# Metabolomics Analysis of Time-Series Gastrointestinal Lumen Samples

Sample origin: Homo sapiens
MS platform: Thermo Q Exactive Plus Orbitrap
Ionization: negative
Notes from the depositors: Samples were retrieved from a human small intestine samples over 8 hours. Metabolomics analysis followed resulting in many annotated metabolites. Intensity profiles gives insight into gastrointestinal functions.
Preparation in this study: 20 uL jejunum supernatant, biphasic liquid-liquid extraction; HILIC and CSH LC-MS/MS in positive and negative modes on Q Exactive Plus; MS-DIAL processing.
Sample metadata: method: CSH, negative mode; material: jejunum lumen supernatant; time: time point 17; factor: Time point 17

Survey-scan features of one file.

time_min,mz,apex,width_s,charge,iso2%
8.83,135.034,2.6e5,15,-,-
8.84,374.893,1.1e5,12,-,-
8.85,137.026,2.1e5,4,-,-
8.85,212.048,1.5e5,8,-,-
8.86,218.962,1.1e5,5,-,-
8.86,141.022,1.8e5,6,-,-
8.87,316.984,1.3e5,9,-,-
8.87,212.134,7.4e5,3,-,-
8.87,140.985,2.4e5,5,-,-
8.87,262.975,1.3e5,5,-,-
8.88,463.011,1.4e5,6,-,-
8.88,300.911,1.2e5,17,-,-
8.89,212.052,2.2e5,13,-,-
8.89,819.638,1.7e5,5,-,-
8.89,482.331,1.2e5,5,-,-
8.89,157.010,1.2e5,2,-,-
8.89,232.964,9.7e4,10,-,-
8.90,409.244,1.5e5,10,-,-
8.90,412.917,1.3e5,2,-,-
8.90,420.322,1.2e5,6,-,-
8.91,137.026,2.8e5,4,-,-
8.91,394.262,1.3e5,3,-,-
8.91,297.997,1.2e5,7,-,-
8.91,176.948,1.5e5,2,-,-
8.92,141.009,1.8e5,9,-,-
8.92,300.008,1.5e5,3,-,-
8.93,508.348,1.3e5,3,-,-
8.94,140.985,2.5e5,4,-,-
8.94,387.061,1.3e5,3,-,-
8.94,141.000,7.7e5,5,-,-
8.95,383.173,1.4e5,4,-,-
8.96,143.020,2.6e5,52,-,-
8.96,141.046,2.2e5,6,-,-
8.96,213.133,1.6e5,5,-,-
8.97,394.287,1.2e5,2,-,-
8.97,141.022,1.8e5,3,-,-
8.97,404.950,1.1e5,11,-,-
8.97,332.994,1.1e5,11,-,-
8.98,370.867,1.2e5,6,-,-
8.99,270.974,1.1e5,4,-,-
8.99,239.095,1.1e5,14,-,-
8.99,352.928,1.1e5,6,-,-
8.99,171.138,1.9e5,18,-,-
8.99,507.373,1.7e5,4,-,-
9.00,137.026,2.4e5,7,-,-
9.01,213.020,1.4e5,6,-,-
9.02,379.268,1.8e5,4,-,-
9.02,370.243,1.3e5,7,-,-
9.02,445.352,1.3e5,4,-,-
9.02,212.927,2.5e5,4,-,-
9.02,211.226,2.5e5,4,-,-
9.03,141.000,7.6e5,8,-,-
9.04,374.893,1.1e5,3,-,-
9.04,138.018,1.1e5,20,-,-
9.06,212.013,7.0e5,3,-,-
9.06,141.046,2.2e5,5,-,-
9.07,212.099,2.9e5,4,-,-
9.07,220.019,1.2e5,1,-,-
9.08,314.927,3.6e5,195,-,-
9.08,140.985,2.3e5,5,-,-
9.09,135.034,2.4e5,15,-,-
9.09,213.021,1.6e5,14,-,-
9.10,256.082,1.2e5,3,-,-
9.10,522.999,1.1e5,11,-,-
9.11,198.058,4.0e5,4,-,-
9.11,141.022,2.1e5,9,-,-
9.11,239.095,1.2e5,2,-,-
9.12,141.000,8.1e5,8,-,-
9.13,155.945,1.5e5,5,-,-
9.13,141.009,2.0e5,8,-,-
9.13,215.081,8.3e4,10,-,-
9.14,157.085,1.5e5,4,-,-
9.14,486.899,1.4e5,6,-,-
9.15,212.051,2.1e5,7,-,-
9.15,470.267,9.6e4,19,-,-
9.15,274.971,1.1e5,3,-,-
9.16,426.932,2.4e5,3,-,-
9.16,140.985,2.4e5,5,-,-
9.17,394.287,1.3e5,13,-,-
9.18,278.938,1.1e5,6,-,-
9.18,135.034,2.1e5,3,-,-
9.19,210.930,1.5e5,4,-,-
9.19,292.945,1.3e5,6,-,-
9.20,777.591,1.4e5,4,1,-
9.22,212.014,7.6e5,5,-,-
9.23,211.227,2.5e5,5,-,-
9.23,332.994,1.3e5,10,-,-
9.24,215.081,1.1e5,2,-,-
9.24,316.977,9.8e4,16,-,-
9.24,154.995,8.6e4,3,-,-
9.25,141.046,2.4e5,7,-,-
9.26,137.026,2.9e5,21,-,-
9.28,819.637,1.9e5,2,-,-
9.28,220.959,1.3e5,6,-,-
9.28,537.015,1.0e5,23,-,-
9.29,262.926,1.6e5,3,-,-
9.30,270.974,1.1e5,7,-,-
9.30,322.893,7.6e4,7,-,-
9.30,141.000,7.6e5,6,-,-
9.32,141.022,2.7e5,8,-,-
9.32,213.021,1.5e5,4,-,-
9.33,445.220,1.9e5,2,-,-
9.33,284.267,1.8e5,3,-,-
9.33,213.135,1.6e5,15,-,-
9.33,121.028,1.7e5,3,-,-
9.34,212.926,2.6e5,5,-,-
9.34,211.226,2.3e5,5,-,-
9.34,227.201,1.6e5,4,-,-
9.35,213.022,1.3e5,10,-,-
9.36,269.088,1.5e5,5,-,-
9.36,141.046,2.5e5,10,-,-
9.36,141.009,2.1e5,14,-,-
9.36,412.917,1.4e5,3,-,-
9.37,394.287,1.7e5,6,-,-
9.37,374.893,1.2e5,8,-,-
9.37,387.062,7.6e4,4,-,-
9.38,141.022,1.8e5,3,-,-
9.39,141.010,1.4e5,6,-,-
9.40,322.947,1.3e5,7,-,-
9.40,141.000,7.1e5,6,-,-
9.40,141.048,1.6e5,2,-,-
9.41,140.984,2.6e5,7,-,-
9.42,337.235,1.1e5,6,-,-
9.43,310.901,1.7e5,2,-,-
9.43,300.911,1.1e5,16,-,-
9.44,137.026,2.5e5,3,-,-
9.44,156.942,1.5e5,2,-,-
9.44,211.222,8.4e4,4,-,-
9.45,262.975,1.3e5,3,-,-
9.46,212.052,3.1e5,11,-,-
9.46,212.099,2.4e5,3,-,-
9.46,413.002,2.0e5,7,-,-
9.46,494.919,1.3e5,8,-,-
9.46,777.590,1.1e5,7,-,-
9.46,141.022,2.0e5,6,-,-
9.47,201.024,2.2e5,30,-,-
9.47,269.248,1.2e5,1,-,-
9.48,141.000,7.7e5,5,-,-
9.48,277.027,1.3e5,8,-,-
9.50,159.977,1.0e5,17,-,-
9.51,334.106,1.3e5,7,-,-
9.52,141.000,7.7e5,3,-,-
9.52,141.046,2.5e5,8,-,-
9.52,135.034,2.2e5,4,-,-
9.52,215.081,8.3e4,5,-,-
9.54,316.977,1.2e5,9,-,-
9.54,140.985,2.8e5,9,-,-
9.54,507.373,1.9e5,7,-,-
9.55,137.026,2.1e5,10,-,-
9.56,141.000,7.0e5,8,-,-
9.56,139.005,4.3e5,4,-,-
9.56,141.009,2.1e5,7,-,-
9.56,795.593,1.5e5,4,1,-
9.56,705.552,1.4e5,5,-,-
9.56,445.353,1.2e5,9,-,-
9.56,215.082,1.2e5,3,-,-
9.57,157.086,1.4e5,3,-,-
9.58,394.287,1.5e5,4,-,-
9.58,383.174,1.3e5,4,-,-
9.59,141.021,1.9e5,10,-,-
9.59,398.985,1.6e5,2,-,-
9.59,248.996,1.4e5,3,-,-
9.60,336.909,2.6e5,2,-,-
9.60,194.987,2.1e5,2,-,-
9.60,820.641,2.1e5,5,-,-
9.60,508.935,1.6e5,2,-,-
9.60,434.980,1.3e5,3,-,-
9.61,212.021,7.5e5,4,-,-
9.61,128.003,1.9e5,3,-,-
9.61,274.971,1.2e5,5,-,-
9.62,300.911,1.3e5,6,-,-
9.63,213.021,1.6e5,9,-,-
9.63,370.243,1.2e5,15,-,-
9.63,215.081,1.0e5,7,-,-
9.63,314.968,7.5e4,4,-,-
9.63,212.055,4.0e5,27,-,-
9.63,212.096,2.6e5,5,-,-
9.64,148.112,1.6e5,9,-,-
9.64,418.966,1.5e5,8,-,-
9.64,427.017,1.5e5,5,-,-
9.64,278.938,1.4e5,6,-,-
9.64,497.001,1.2e5,12,-,-
9.65,137.026,1.8e5,2,-,-
9.65,232.978,1.5e5,3,-,-
9.65,154.995,1.1e5,15,-,-
9.66,173.956,2.7e5,19,-,-
9.66,199.169,1.5e5,3,-,-
9.66,159.101,1.2e5,4,-,-
9.67,404.950,1.5e5,3,-,-
9.68,288.030,2.2e5,5,-,-
9.68,256.082,1.4e5,3,-,-
9.70,218.962,1.2e5,11,-,-
9.71,434.337,2.1e5,4,-,-
9.71,212.099,1.7e5,2,-,-
9.71,577.413,1.4e5,12,-,-
9.71,465.325,9.0e4,6,-,-
9.72,220.019,1.1e5,9,-,-
9.73,286.911,1.6e5,5,-,-
9.74,212.927,2.8e5,4,-,-
9.74,211.225,2.7e5,2,-,-
9.74,137.026,2.4e5,9,-,-
9.74,439.283,1.7e5,5,-,-
9.74,494.920,1.6e5,5,-,-
9.74,138.018,1.3e5,17,-,-
9.75,240.944,2.2e5,5,-,-
9.75,619.460,1.4e5,3,-,-
9.76,213.015,9.6e4,23,-,-
9.76,135.034,2.5e5,13,-,-
9.77,316.984,1.6e5,3,-,-
9.78,374.013,1.6e5,2,-,-
9.79,141.047,2.5e5,8,-,-
9.79,121.028,1.9e5,4,-,-
9.80,140.983,2.4e5,2,-,-
9.80,370.868,7.9e4,18,-,-
9.81,159.977,1.1e5,3,-,-
9.82,135.034,2.7e5,4,-,-
9.82,266.962,1.2e5,11,-,-
9.82,139.005,4.7e5,8,-,-
9.82,316.977,1.2e5,5,-,-
9.83,141.010,1.8e5,5,-,-
9.83,256.956,1.4e5,4,-,-
9.84,212.099,2.1e5,5,-,-
9.84,212.106,1.5e5,2,-,-
9.84,414.886,1.3e5,14,-,-
9.84,141.009,2.6e5,12,-,-
9.84,795.593,1.2e5,6,-,-
9.85,137.026,2.6e5,2,-,-
9.85,140.986,2.4e5,3,-,-
9.85,212.048,1.6e5,5,-,-
9.85,188.970,1.5e5,3,-,-
9.85,218.962,1.4e5,8,-,-
9.85,118.968,1.3e5,3,-,-
9.85,405.302,1.2e5,4,-,-
9.86,226.090,2.1e5,4,-,-
9.86,274.971,7.8e4,17,-,-
9.87,215.080,9.9e4,5,-,-
9.87,819.638,2.9e5,11,-,-
9.87,797.591,1.2e5,10,-,-
9.88,507.372,2.1e5,6,-,-
9.88,359.152,1.3e5,4,-,-
9.90,398.985,2.0e5,13,-,-
9.90,213.135,1.6e5,16,-,-
9.90,508.984,1.2e5,11,-,-
9.90,155.945,1.6e5,4,-,-
9.90,508.935,1.6e5,3,-,-
9.90,374.894,1.3e5,9,-,-
9.91,156.980,1.3e5,5,-,-
9.92,777.591,7.7e4,9,-,-
9.93,212.134,8.3e5,3,-,-
9.93,140.984,3.1e5,6,-,-
9.93,137.026,2.0e5,4,-,-
9.93,470.266,7.7e4,6,-,-
9.93,246.980,1.3e5,7,-,-
9.93,234.981,8.3e4,9,-,-
9.94,394.286,1.4e5,3,-,-
9.94,500.915,1.2e5,4,-,-
9.95,396.929,2.4e5,17,-,-
9.95,434.980,1.7e5,4,-,-
9.96,176.982,2.2e5,8,-,-
9.96,234.920,2.0e5,5,-,-
9.96,137.026,2.0e5,2,-,-
9.96,482.984,1.2e5,3,-,-
9.97,212.048,1.6e5,3,-,-
9.98,213.019,1.5e5,5,-,-
9.99,382.914,1.3e5,3,-,-
9.99,235.978,1.1e5,11,-,-
10.00,212.043,9.5e4,10,-,-
10.00,215.081,1.4e5,3,-,-
10.02,278.938,1.7e5,2,-,-
10.02,146.023,1.3e5,11,-,-
10.02,154.995,1.2e5,11,-,-
10.02,297.152,7.5e4,13,-,-
10.03,212.103,1.2e5,5,-,-
10.04,137.026,2.2e5,4,-,-
10.04,409.244,1.9e5,4,-,-
10.04,440.948,1.8e5,7,-,-
10.04,439.282,1.5e5,4,-,-
10.04,157.010,1.1e5,10,-,-
10.05,140.986,2.7e5,6,-,-
10.05,224.022,1.9e5,3,-,-
10.05,418.966,1.8e5,5,-,-
10.06,394.286,1.2e5,5,-,-
10.06,551.031,1.2e5,3,-,-
10.06,212.047,1.4e5,2,-,-
10.06,256.956,1.2e5,4,-,-
10.07,141.022,2.3e5,5,-,-
10.07,213.133,1.5e5,13,-,-
10.07,455.249,1.3e5,5,-,-
10.08,448.995,2.0e5,7,-,-
10.09,262.020,2.5e5,10,-,-
10.09,370.242,1.3e5,3,-,-
10.09,141.009,2.7e5,14,-,-
10.11,141.045,2.9e5,6,-,-
10.11,137.026,2.3e5,5,-,-
10.12,141.000,8.3e5,9,-,-
10.12,212.021,6.8e5,3,-,-
10.12,705.551,1.3e5,5,-,-
10.12,439.282,1.4e5,2,-,-
10.13,269.248,1.3e5,4,-,-
10.13,211.066,7.7e4,5,-,-
10.14,157.086,1.8e5,3,-,-
10.14,891.676,1.3e5,3,-,-
10.14,212.926,2.7e5,5,-,-
10.14,211.226,2.7e5,15,-,-
10.14,263.012,2.2e5,10,-,-
10.14,272.095,1.2e5,16,-,-
10.15,212.055,4.5e5,14,-,-
10.16,140.985,2.8e5,7,-,-
10.16,135.034,2.6e5,21,-,-
10.17,155.945,1.7e5,3,-,-
10.17,156.979,1.4e5,4,-,-
10.17,470.268,1.3e5,7,-,-
10.17,297.997,7.8e4,8,-,-
10.19,394.261,1.3e5,6,-,-
10.19,426.981,2.1e5,7,-,-
10.20,139.005,4.5e5,11,-,-
10.20,186.112,1.9e5,5,-,-
10.20,270.974,7.7e4,8,-,-
10.21,141.022,2.5e5,10,-,-
10.22,282.251,1.3e5,9,-,-
10.22,246.980,8.0e4,9,-,-
10.23,128.003,2.0e5,5,-,-
10.23,213.020,1.6e5,25,-,-
10.24,396.970,1.3e5,9,-,-
10.24,215.081,1.1e5,4,-,-
10.25,483.326,1.6e5,2,-,-
10.25,212.014,7.0e5,1,-,-
10.25,352.977,1.4e5,6,-,-
10.26,143.106,4.5e5,108,-,-
10.26,508.983,1.3e5,11,-,-
10.27,284.989,4.5e5,157,-,-
10.27,141.009,2.8e5,4,-,-
10.27,286.111,1.5e5,2,-,-
10.27,337.235,1.3e5,11,-,-
10.28,384.970,7.7e4,8,-,-
10.28,141.021,2.4e5,3,-,-
10.28,405.303,1.3e5,5,-,-
10.30,137.026,2.5e5,10,-,-
10.30,220.019,1.3e5,3,-,-
10.30,212.106,8.6e4,3,-,-
10.30,341.126,1.4e5,9,-,-
10.30,316.977,1.2e5,4,-,-
10.31,507.374,1.8e5,3,-,-
10.32,118.968,2.1e5,5,-,-
10.32,370.867,1.2e5,3,-,-
10.32,469.210,8.0e4,4,-,-
10.32,500.914,7.8e4,4,-,-
10.33,116.927,1.5e5,10,-,-
10.33,359.030,7.5e4,6,-,-
10.35,445.220,2.1e5,5,-,-
10.35,141.010,2.0e5,3,-,-
10.35,820.640,1.4e5,5,-,-
10.35,286.111,1.8e5,3,-,-
10.36,160.972,1.2e5,2,-,-
10.37,155.000,9.0e5,263,-,-
10.38,278.938,1.4e5,14,-,-
10.38,137.026,2.2e5,5,-,-
10.38,143.070,1.3e5,10,-,-
10.39,192.957,1.5e5,3,-,-
10.40,363.256,1.7e5,6,-,-
10.40,115.919,1.6e5,3,-,-
10.40,266.962,1.6e5,6,-,-
10.40,330.914,7.9e4,5,-,-
10.40,198.974,7.7e4,7,-,-
10.40,214.080,8.7e5,3,-,-
10.43,171.138,2.0e5,3,-,-
10.43,297.152,1.3e5,4,-,-
10.43,159.977,7.6e4,31,-,-
10.43,404.950,1.2e5,15,-,-
10.44,143.020,3.5e5,66,-,-
10.44,140.986,2.8e5,5,-,-
10.44,418.912,2.3e5,2,-,-
10.45,238.968,1.4e5,4,-,-
10.45,427.017,2.1e5,7,-,-
10.45,486.899,1.5e5,6,-,-
10.45,820.641,7.5e4,3,-,-
10.46,891.678,1.8e5,4,-,-
10.46,494.920,1.6e5,6,-,-
10.47,347.010,1.1e5,2,-,-
10.47,422.996,1.5e5,3,-,-
10.47,370.243,8.0e4,4,-,-
10.48,157.010,1.3e5,5,-,-
10.49,276.942,2.9e5,61,-,-
10.49,135.034,2.3e5,7,-,-
10.50,141.052,3.7e5,80,-,-
10.50,141.022,2.8e5,15,-,-
10.50,522.951,7.8e4,6,-,-
10.50,266.962,7.6e4,8,-,-
10.51,141.009,2.6e5,11,-,-
10.51,262.975,1.5e5,4,-,-
10.51,215.081,1.1e5,4,-,-
10.52,316.977,1.3e5,6,-,-
10.53,141.047,2.5e5,4,-,-
10.53,217.038,1.9e5,4,-,-
10.53,394.287,1.8e5,3,-,-
10.53,213.136,1.6e5,3,-,-
10.53,137.026,2.6e5,9,-,-
10.54,135.034,1.9e5,3,-,-
10.56,374.894,8.1e4,8,-,-
10.56,198.974,7.6e4,5,-,-
